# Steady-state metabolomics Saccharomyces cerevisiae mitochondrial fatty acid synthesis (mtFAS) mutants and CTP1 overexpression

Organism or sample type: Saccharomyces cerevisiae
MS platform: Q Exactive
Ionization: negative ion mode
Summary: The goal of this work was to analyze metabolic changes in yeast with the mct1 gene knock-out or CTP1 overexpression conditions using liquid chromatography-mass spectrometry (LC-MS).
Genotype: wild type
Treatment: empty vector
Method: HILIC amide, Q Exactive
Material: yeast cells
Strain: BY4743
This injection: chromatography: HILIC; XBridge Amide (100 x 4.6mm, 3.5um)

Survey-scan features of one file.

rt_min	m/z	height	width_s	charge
2.02	142.033	6.3e6	5	-
2.02	241.181	6.2e6	4	-
2.02	87.999	4.7e6	5	-
2.03	300.025	1.9e7	4	1
2.03	89.007	1.8e7	4	-
2.03	301.023	1.4e7	4	-
2.03	291.044	7.8e6	3	-
2.03	228.034	1.1e7	4	1
2.03	592.120	6.1e6	2	-
2.03	159.103	5.7e6	6	-
2.03	209.155	5.1e6	3	-
2.03	489.370	4.7e6	4	1
2.03	365.164	4.3e6	1	-
2.03	311.223	3.9e6	8	-
2.04	134.036	1.9e7	3	-
2.04	116.026	1.5e7	5	-
2.04	186.079	1.5e7	4	-
2.04	144.057	1.4e7	2	-
2.04	92.026	1.4e7	1	-
2.04	198.079	1.3e7	4	-
2.04	163.063	1.3e7	4	-
2.04	146.036	1.2e7	3	-
2.04	225.090	1.2e7	4	-
2.04	213.090	1.1e7	6	-
2.04	136.052	9.7e6	1	-
2.04	184.063	9.6e6	3	-
2.04	210.079	9.3e6	4	-
2.04	156.057	8.7e6	6	-
2.04	169.052	8.4e6	1	-
2.04	173.047	8.0e6	6	-
2.04	237.089	7.3e6	3	-
2.04	200.094	7.2e6	4	-
2.04	147.031	6.8e6	1	-
2.04	185.083	6.7e6	6	-
2.04	161.047	6.4e6	6	-
2.04	212.094	6.1e6	3	-
2.04	202.074	6.0e6	3	-
2.04	158.047	6.0e6	3	-
2.04	120.021	5.8e6	3	-
2.04	96.057	5.7e6	4	-
2.04	252.100	5.5e6	4	-
2.04	182.047	5.5e6	3	-
2.04	115.031	5.5e6	2	-
2.04	170.047	5.0e6	1	-
2.04	223.074	4.6e6	3	-
2.04	199.074	4.5e6	1	-
2.04	200.058	4.3e6	1	-
2.04	130.046	4.1e6	1	-
2.04	133.052	1.6e7	6	-
2.04	124.052	1.1e7	4	-
2.04	107.025	8.3e6	6	-
2.04	175.063	8.1e6	4	-
2.04	95.025	4.7e6	1	-
2.04	188.058	4.1e6	1	-
2.05	357.113	8.3e6	4	1
2.06	313.238	1.3e7	4	1
2.06	315.100	1.1e7	3	1
2.06	469.257	9.3e6	3	1
2.06	481.257	4.1e6	3	-
2.06	246.044	6.4e6	5	-
2.07	479.161	1.7e7	3	1
2.07	243.196	1.6e7	3	-
2.07	213.150	6.3e6	3	-
2.07	431.258	5.6e6	3	1
2.07	582.270	4.3e6	3	1
2.07	459.312	4.2e6	4	-
2.07	277.123	3.8e6	4	-
2.08	225.090	8.9e6	2	-
2.08	155.037	6.8e6	2	-
2.08	161.084	5.6e6	2	-
2.08	239.105	4.4e6	2	-
2.08	228.089	4.1e6	2	-
2.08	170.047	4.0e6	1	-
2.08	119.062	3.9e6	2	-
2.08	457.333	2.4e7	3	1
2.08	433.307	8.6e6	3	1
2.08	285.207	7.7e6	4	1
2.08	121.030	6.0e6	2	-
2.08	235.088	5.0e6	3	-
2.08	714.509	4.8e6	4	1
2.08	165.056	4.6e6	4	-
2.08	137.061	3.9e6	2	-
2.09	134.895	7.3e6	1	-
2.09	82.030	6.1e6	2	-
2.10	835.535	4.0e6	2	1
2.10	131.072	4.0e6	9	-
2.10	167.062	1.1e7	2	1
2.10	807.504	1.0e7	3	1
2.10	302.985	8.4e6	3	-
2.10	121.030	7.7e6	1	-
2.10	443.171	6.0e6	2	-
2.10	211.088	6.0e6	2	-
2.10	443.317	5.8e6	3	1
2.10	753.456	5.5e6	4	1
2.10	197.031	5.4e6	4	-
2.10	215.165	5.4e6	4	-
2.10	445.187	4.5e6	3	1
2.10	805.488	4.4e6	3	1
2.10	171.103	3.9e6	4	-
2.11	150.989	6.5e6	3	-
2.11	107.037	2.4e7	1	-
2.11	121.052	2.0e7	1	-
2.11	159.068	1.8e7	2	-
2.11	134.036	1.6e7	2	1
2.11	124.052	1.5e7	2	-
2.11	148.052	1.5e7	2	-
2.11	105.046	1.5e7	2	-
2.11	147.068	1.3e7	2	-
2.11	90.010	1.2e7	2	-
2.11	92.026	1.1e7	2	-
2.11	116.026	1.1e7	2	-
2.11	150.068	1.1e7	2	-
2.11	136.052	1.0e7	2	-
2.11	122.036	9.7e6	2	-
2.11	146.036	9.6e6	2	-
2.11	123.057	9.5e6	2	-
2.11	146.073	9.1e6	2	-
2.11	89.015	9.1e6	2	-
2.11	162.068	8.2e6	2	-
2.11	175.063	8.0e6	2	-
2.11	173.083	7.9e6	2	-
2.11	107.025	7.8e6	2	-
2.11	82.030	7.5e6	2	-
2.11	189.078	6.8e6	2	-
2.11	164.083	6.6e6	2	-
2.11	111.057	6.4e6	2	-
2.11	177.078	6.1e6	2	-
2.11	155.037	5.9e6	1	-
2.11	135.057	5.2e6	2	-
2.11	95.025	5.2e6	2	-
2.11	115.031	5.0e6	2	-
2.11	108.057	4.8e6	2	-
2.11	201.078	4.8e6	2	-
2.11	81.046	4.7e6	2	-
2.11	158.073	4.6e6	2	-
2.11	120.021	4.3e6	2	-
2.11	110.036	4.3e6	2	-
2.11	143.037	3.8e6	3	-
2.11	203.094	3.8e6	2	-
2.11	191.094	3.7e6	2	-
2.11	134.073	3.6e6	2	-
2.12	121.030	5.6e6	4	-
2.12	725.425	2.0e7	4	1
2.12	226.007	9.9e6	3	-
2.12	723.410	7.6e6	3	1
2.12	227.005	7.0e6	3	-
2.14	522.284	2.0e7	4	-
2.14	506.325	1.8e7	4	1
2.14	788.545	7.1e6	3	1
2.14	697.394	5.2e6	3	1
2.14	686.477	4.5e6	4	-
2.15	771.530	7.3e6	3	1
2.15	134.895	6.6e6	2	-
2.16	523.287	5.7e6	4	1
2.17	83.025	1.6e7	1	-
2.19	494.252	2.2e7	6	1
2.19	566.346	1.3e7	4	1
2.19	597.305	1.1e7	6	1
2.19	464.278	8.1e6	5	-
2.19	496.269	7.1e6	6	1
2.19	435.252	4.0e6	5	1
2.22	569.273	2.0e7	8	1
2.22	407.220	9.9e6	9	-
2.23	82.030	4.4e6	2	-
2.23	590.277	9.1e6	7	-
2.23	452.280	6.3e6	6	-
2.24	145.052	1.5e7	2	-
2.24	90.010	6.4e6	3	-
2.24	89.015	6.3e6	3	-
2.24	183.068	5.4e6	3	1
2.24	174.067	4.2e6	3	-
2.24	158.073	3.8e6	3	-
2.25	83.025	1.4e7	2	-
2.25	124.052	1.0e7	2	-
2.25	150.067	9.4e6	3	1
2.25	122.036	6.5e6	3	-
2.25	107.025	5.8e6	3	-
2.25	95.025	4.8e6	3	-
2.25	155.037	4.0e6	3	-
2.25	164.083	3.7e6	3	-
2.25	184.063	3.7e6	3	-
2.25	537.321	5.9e6	6	-
2.27	539.319	1.4e7	7	-
2.27	554.310	6.2e6	7	1
2.27	519.320	3.6e6	6	1
2.27	340.140	7.7e6	12	1
2.28	528.286	3.7e6	9	-
2.29	122.036	6.4e6	3	-
2.29	424.247	3.9e6	8	1
2.30	134.895	4.0e6	2	-
2.30	277.123	3.7e6	12	1
2.31	343.140	8.5e6	11	1
2.31	612.315	5.1e6	8	-
2.31	333.111	3.7e6	4	-
2.32	357.155	6.1e6	8	1
2.32	241.073	4.7e6	16	-
2.33	273.089	9.8e6	13	-
2.34	134.895	1.1e7	1	-
2.35	122.036	6.7e6	4	-
2.36	83.025	2.2e7	2	-
